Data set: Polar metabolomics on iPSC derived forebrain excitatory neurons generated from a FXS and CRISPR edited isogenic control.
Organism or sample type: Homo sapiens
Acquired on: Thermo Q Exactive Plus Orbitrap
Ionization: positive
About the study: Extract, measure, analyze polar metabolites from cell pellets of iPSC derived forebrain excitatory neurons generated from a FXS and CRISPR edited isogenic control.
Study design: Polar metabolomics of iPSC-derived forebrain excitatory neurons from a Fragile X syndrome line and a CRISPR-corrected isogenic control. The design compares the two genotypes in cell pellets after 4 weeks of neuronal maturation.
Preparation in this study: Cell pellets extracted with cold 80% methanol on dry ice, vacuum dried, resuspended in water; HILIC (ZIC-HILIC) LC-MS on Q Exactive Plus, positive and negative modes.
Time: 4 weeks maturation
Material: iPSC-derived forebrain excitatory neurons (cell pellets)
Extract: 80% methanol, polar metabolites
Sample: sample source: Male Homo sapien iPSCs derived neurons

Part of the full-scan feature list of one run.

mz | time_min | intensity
241.179 | 11.86 | 2.0e4
118.091 | 11.89 | 8.5e4
357.249 | 11.89 | 5.5e4
480.830 | 11.89 | 3.1e4
322.965 | 11.89 | 2.2e4
120.056 | 11.91 | 3.3e4
124.938 | 11.91 | 3.0e4
106.052 | 11.91 | 3.0e4
234.149 | 11.91 | 2.1e4
158.922 | 11.91 | 1.8e4
100.112 | 11.93 | 3.9e5
204.007 | 11.93 | 3.2e4
160.133 | 11.93 | 2.4e4
190.134 | 11.93 | 2.2e4
152.057 | 11.93 | 2.2e4
124.041 | 11.96 | 7.7e4
299.949 | 11.96 | 3.1e4
179.118 | 11.96 | 2.5e4
71.069 | 11.96 | 2.3e4
262.143 | 11.96 | 1.8e4
283.165 | 11.98 | 2.6e4
232.169 | 11.98 | 2.5e4
158.137 | 11.98 | 1.8e4
285.181 | 12.01 | 2.5e4
509.006 | 12.01 | 2.1e4
373.322 | 12.03 | 2.1e4
212.081 | 12.03 | 1.9e4
171.157 | 12.03 | 1.8e4
405.009 | 12.06 | 1.5e5
603.024 | 12.06 | 7.9e4
598.068 | 12.06 | 6.8e4
422.036 | 12.06 | 3.3e4
81.070 | 12.06 | 2.6e4
398.265 | 12.06 | 2.6e4
148.087 | 12.06 | 2.6e4
161.128 | 12.06 | 1.9e4
114.092 | 12.08 | 4.6e5
74.095 | 12.08 | 9.2e4
625.005 | 12.08 | 3.5e4
95.061 | 12.10 | 3.9e5
398.830 | 12.10 | 2.3e4
182.118 | 12.10 | 2.1e4
170.129 | 12.10 | 2.0e4
228.123 | 12.13 | 2.2e4
267.173 | 12.13 | 2.1e4
75.103 | 12.13 | 2.0e4
194.113 | 12.13 | 1.8e4
118.082 | 12.15 | 7.7e4
147.065 | 12.15 | 2.9e4
165.068 | 12.15 | 2.9e4
153.091 | 12.15 | 2.0e4
137.107 | 12.15 | 1.9e4
223.119 | 12.15 | 1.9e4
100.112 | 12.18 | 4.0e5
106.052 | 12.18 | 2.5e4
198.080 | 12.18 | 2.5e4
164.107 | 12.18 | 2.4e4
118.099 | 12.18 | 2.4e4
216.123 | 12.18 | 2.2e4
240.171 | 12.18 | 2.0e4
205.004 | 12.20 | 3.6e4
196.169 | 12.20 | 1.7e4
146.980 | 12.22 | 3.1e5
153.066 | 12.22 | 3.1e4
118.074 | 12.22 | 2.4e4
238.180 | 12.22 | 2.4e4
167.081 | 12.22 | 2.2e4
142.948 | 12.25 | 4.5e5
119.086 | 12.25 | 1.2e5
221.017 | 12.25 | 3.6e4
186.912 | 12.25 | 3.5e4
118.092 | 12.25 | 3.2e4
105.070 | 12.25 | 3.1e4
171.157 | 12.25 | 2.2e4
212.164 | 12.25 | 2.1e4
242.999 | 12.25 | 1.8e4
177.958 | 12.27 | 3.9e4
150.091 | 12.27 | 3.0e4
523.998 | 12.27 | 2.7e4
159.100 | 12.27 | 2.1e4
212.086 | 12.30 | 5.7e4
188.130 | 12.30 | 3.0e4
239.106 | 12.30 | 2.7e4
123.081 | 12.30 | 2.4e4
136.112 | 12.30 | 2.3e4
401.897 | 12.30 | 2.1e4
164.093 | 12.30 | 2.0e4
284.889 | 12.32 | 4.5e4
239.932 | 12.32 | 4.0e4
134.081 | 12.32 | 3.3e4
211.200 | 12.32 | 3.0e4
140.021 | 12.32 | 2.6e4
190.134 | 12.32 | 2.5e4
100.112 | 12.35 | 3.8e5
496.807 | 12.35 | 3.1e4
167.107 | 12.35 | 2.7e4
222.920 | 12.35 | 2.7e4
340.884 | 12.35 | 2.4e4
74.077 | 12.35 | 2.2e4
131.082 | 12.35 | 2.2e4
